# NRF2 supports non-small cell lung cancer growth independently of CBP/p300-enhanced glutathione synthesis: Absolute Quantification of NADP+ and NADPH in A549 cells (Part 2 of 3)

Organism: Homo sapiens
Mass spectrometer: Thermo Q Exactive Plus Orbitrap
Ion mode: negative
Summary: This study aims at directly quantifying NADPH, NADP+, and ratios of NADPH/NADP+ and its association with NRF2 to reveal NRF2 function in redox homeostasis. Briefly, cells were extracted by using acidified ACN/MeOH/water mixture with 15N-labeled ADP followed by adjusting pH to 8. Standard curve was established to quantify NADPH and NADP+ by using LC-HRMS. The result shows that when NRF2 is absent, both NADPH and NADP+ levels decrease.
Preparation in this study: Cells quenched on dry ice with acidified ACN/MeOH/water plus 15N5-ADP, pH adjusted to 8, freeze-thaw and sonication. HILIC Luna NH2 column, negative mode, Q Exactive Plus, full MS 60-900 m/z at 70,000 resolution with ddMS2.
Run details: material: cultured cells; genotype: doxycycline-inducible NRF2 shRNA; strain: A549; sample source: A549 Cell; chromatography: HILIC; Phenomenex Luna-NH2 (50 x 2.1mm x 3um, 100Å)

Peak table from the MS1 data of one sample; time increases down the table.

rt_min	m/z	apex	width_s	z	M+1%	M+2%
2.12	193.054	1.9e5	70	-	-	-
2.12	504.055	1.9e5	4	1	23	-
2.12	580.041	9.7e4	4	-	-	-
2.12	362.978	8.4e4	6	-	-	-
2.12	408.036	7.1e4	4	-	-	-
2.13	135.972	6.6e5	3	-	-	-
2.13	195.051	3.1e5	9	-	-	-
2.13	497.313	2.0e5	50	1	25	-
2.13	344.033	1.2e5	15	-	-	-
2.13	482.073	1.0e5	4	-	-	-
2.13	428.068	9.8e4	4	-	-	-
2.13	253.021	8.7e4	61	-	-	-
2.13	586.058	8.2e4	4	-	-	-
2.13	537.345	8.2e4	6	-	-	-
2.13	132.982	1.2e6	4	-	-	-
2.13	179.056	2.4e5	15	-	-	-
2.13	157.036	9.9e4	9	-	-	-
2.13	202.978	7.3e4	12	-	-	-
2.14	172.081	2.4e5	4	-	-	-
2.14	329.063	1.4e5	16	-	-	-
2.14	129.056	9.7e4	58	-	-	-
2.15	136.937	3.5e5	6	-	-	-
2.15	309.076	8.7e4	13	-	-	-
2.15	160.008	8.2e4	12	-	-	-
2.15	73.030	4.8e5	10	-	-	-
2.16	128.036	9.1e4	19	-	-	-
2.16	210.089	7.4e4	15	-	-	-
2.17	254.079	1.3e5	12	-	-	-
2.17	328.059	1.5e6	16	-	-	-
2.17	94.981	1.3e6	4	-	-	-
2.17	155.947	1.1e6	32	-	-	-
2.17	272.089	8.4e5	16	1	12	-
2.17	404.045	5.5e5	16	1	13	6
2.17	247.041	9.8e4	18	-	-	-
2.17	344.999	6.9e4	14	-	-	-
2.17	330.054	6.7e4	11	-	-	-
2.18	350.041	1.4e5	17	-	-	-
2.18	172.081	2.3e5	15	-	-	-
2.19	99.007	3.5e5	32	-	-	-
2.20	306.091	1.1e5	14	-	-	-
2.21	76.970	4.0e5	3	-	-	-
2.22	94.981	1.1e6	4	-	-	-
2.22	132.982	1.1e6	4	-	-	-
2.22	270.926	1.7e5	69	-	-	-
2.22	306.059	7.7e4	6	-	-	-
2.22	80.965	6.6e4	18	-	-	-
2.22	263.042	1.2e5	4	-	-	-
2.23	241.060	3.9e5	4	1	11	-
2.23	78.959	5.6e5	3	-	-	-
2.24	136.937	3.5e5	7	-	-	-
2.24	155.947	1.3e6	2	-	-	-
2.24	132.982	1.0e6	1	-	-	-
2.25	175.043	1.9e6	3	-	-	-
2.25	216.983	1.0e5	13	-	-	-
2.25	217.027	8.0e4	11	-	-	-
2.26	132.982	9.6e5	4	1	3	-
2.27	318.077	2.2e5	20	-	-	-
2.27	235.954	1.0e5	61	-	-	-
2.27	175.043	1.9e6	14	-	-	-
2.27	202.979	6.2e4	7	-	-	-
2.28	256.919	1.1e5	12	-	-	-
2.28	274.087	8.6e4	18	-	-	-
2.30	119.017	6.1e4	4	-	-	-
2.30	155.947	1.2e6	3	-	-	-
2.30	94.981	1.1e6	3	-	-	-
2.30	141.012	4.3e5	12	-	-	-
2.30	136.937	4.0e5	12	-	-	-
2.32	84.951	9.2e5	1	-	-	-
2.32	140.012	4.2e5	2	-	-	-
2.32	61.990	6.6e4	4	-	-	-
2.33	78.959	4.0e5	3	-	-	-
2.33	141.012	3.9e5	11	-	-	-
2.34	140.012	4.5e5	3	-	-	-
2.36	84.952	9.1e5	3	-	-	-
2.36	96.977	4.1e5	54	-	-	-
2.36	78.959	4.1e5	4	-	-	-
2.36	76.970	3.9e5	4	-	-	-
2.36	217.024	6.9e4	17	-	-	-
2.37	155.947	1.3e6	3	-	-	-
2.37	94.981	1.1e6	2	-	-	-
2.37	121.030	2.1e5	30	1	10	-
2.39	155.947	1.2e6	1	-	-	-
2.39	94.981	1.1e6	8	-	-	-
2.40	132.982	8.2e5	3	-	-	-
2.40	172.081	1.8e5	12	-	-	-
2.40	154.028	4.2e5	6	-	-	-
2.41	76.970	3.6e5	2	-	-	-
2.42	155.947	1.3e6	4	-	-	-
2.42	154.941	9.6e4	25	-	-	-
2.42	172.950	8.1e4	13	-	-	-
2.42	236.031	6.2e4	5	-	-	-
2.42	172.952	6.1e4	3	-	-	-
2.44	132.982	7.5e5	3	-	-	-
2.45	141.012	3.5e5	10	-	-	-
2.47	84.952	8.6e5	3	-	-	-
2.47	132.982	8.4e5	2	-	-	-
2.48	84.952	7.0e5	2	-	-	-
2.48	155.947	1.3e6	3	-	-	-
2.48	98.972	1.1e5	28	-	-	-
2.48	172.966	6.7e4	19	-	-	-
2.50	94.981	1.0e6	2	-	-	-
2.50	76.970	3.8e5	7	-	-	-
2.52	154.941	9.1e4	8	-	-	-
2.53	155.947	1.3e6	1	-	-	-
2.53	156.991	1.3e6	7	-	-	-
2.53	172.082	1.6e5	18	-	-	-
2.56	94.981	1.1e6	4	-	-	-
2.58	175.043	1.7e6	2	-	-	-
2.58	155.947	1.4e6	4	-	-	-
2.58	136.937	3.3e5	30	-	-	-
2.58	568.978	6.8e4	41	-	-	-
2.59	76.970	3.6e5	3	-	-	-
2.60	94.981	1.1e6	11	-	-	-
2.60	328.985	6.5e4	48	-	-	-
2.62	84.952	7.3e5	3	-	-	-
2.62	545.017	1.2e5	49	-	-	-
2.62	345.016	6.6e4	45	-	-	-
2.63	83.025	2.7e5	6	-	-	-
2.63	485.313	1.2e5	46	-	-	-
2.64	136.992	8.9e4	105	-	-	-
2.65	156.991	1.1e6	9	-	-	-
2.66	175.043	1.6e6	4	-	-	-
2.68	175.043	1.7e6	7	-	-	-
2.68	76.970	3.6e5	4	-	-	-
2.68	172.082	1.4e5	12	-	-	-
2.68	155.947	1.6e6	7	-	-	-
2.68	132.982	6.4e5	6	-	-	-
2.68	60.020	6.1e4	2	-	-	-
2.69	407.281	1.4e5	51	-	-	-
2.69	697.477	9.8e4	6	-	-	-
2.70	83.025	2.7e5	3	-	-	-
2.70	154.941	1.1e5	14	-	-	-
2.72	172.081	1.3e5	6	-	-	-
2.72	83.025	2.9e5	4	-	-	-
2.74	82.954	1.8e6	3	-	-	-
2.74	132.982	5.9e5	9	-	-	-
2.74	78.966	8.7e4	40	-	-	-
2.75	76.970	3.4e5	1	-	-	-
2.75	142.021	1.8e6	2	-	-	-
2.76	141.027	7.1e4	8	-	-	-
2.76	84.951	6.1e5	6	-	-	-
2.77	99.007	3.0e5	8	-	-	-
2.77	133.015	2.7e5	2	-	-	-
2.77	154.954	9.7e4	3	-	-	-
2.78	172.081	1.3e5	10	-	-	-
2.78	172.951	8.6e4	22	-	-	-
2.79	156.991	8.8e5	10	-	-	-
2.81	73.030	5.2e5	39	-	-	-
2.81	76.970	3.3e5	2	-	-	-
2.81	71.014	2.8e5	3	-	-	-
2.82	133.015	4.4e5	3	1	5	-
2.83	526.351	3.2e5	7	1	33	11
2.83	83.025	2.7e5	4	-	-	-
2.83	189.052	1.2e5	5	-	-	-
2.83	203.068	7.3e4	7	-	-	-
2.84	71.014	3.4e5	6	-	-	-
2.85	84.952	5.2e5	1	-	-	-
2.85	156.057	1.5e6	4	-	-	-
2.86	82.954	1.7e6	6	-	-	-
2.86	155.947	1.7e6	6	-	-	-
2.86	94.981	1.1e6	6	-	-	-
2.86	76.970	3.3e5	4	-	-	-
2.86	387.027	9.2e4	38	-	-	-
2.88	82.954	1.6e6	5	-	-	-
2.88	83.025	2.7e5	27	-	-	-
2.88	172.952	7.8e4	7	-	-	-
2.89	175.043	1.5e6	4	-	-	-
2.89	172.082	1.1e5	10	-	-	-
2.89	172.951	9.4e4	11	-	-	-
2.90	132.982	4.9e5	2	-	-	-
2.90	155.947	1.6e6	2	-	-	-
2.90	76.970	3.2e5	1	-	-	-
2.92	60.017	1.9e6	1	-	-	-
2.92	172.081	9.3e4	14	-	-	-
2.94	84.952	5.6e5	8	-	-	-
2.95	155.947	1.8e6	2	-	-	-
2.95	172.966	8.2e4	33	-	-	-
2.95	318.077	1.3e5	4	-	-	-
2.96	172.082	8.4e4	11	-	-	-
2.97	155.947	1.7e6	2	-	-	-
2.97	310.957	1.0e5	32	-	-	-
2.97	329.031	9.6e4	4	-	-	-
2.97	94.981	1.1e6	3	-	-	-
2.97	76.970	3.6e5	5	-	-	-
2.97	157.944	7.5e4	48	-	-	-
2.97	234.929	6.4e4	22	-	-	-
2.98	132.982	4.6e5	9	-	-	-
2.98	78.959	2.6e5	2	-	-	-
3.01	78.959	1.0e6	2	-	-	-
3.01	76.970	3.5e5	4	-	-	-
3.01	336.051	8.0e4	3	-	-	-
3.02	82.954	1.6e6	8	-	-	-
3.02	234.922	3.3e5	43	-	-	-
3.02	96.970	3.0e5	1	-	-	-
3.03	173.958	1.2e6	60	1	14	-
3.03	314.014	1.3e5	3	-	-	-
3.03	155.947	1.8e6	4	-	-	-
3.03	232.011	7.8e5	3	1	4	-
3.03	96.970	4.5e5	3	-	-	-
3.03	218.963	4.0e5	56	-	-	-
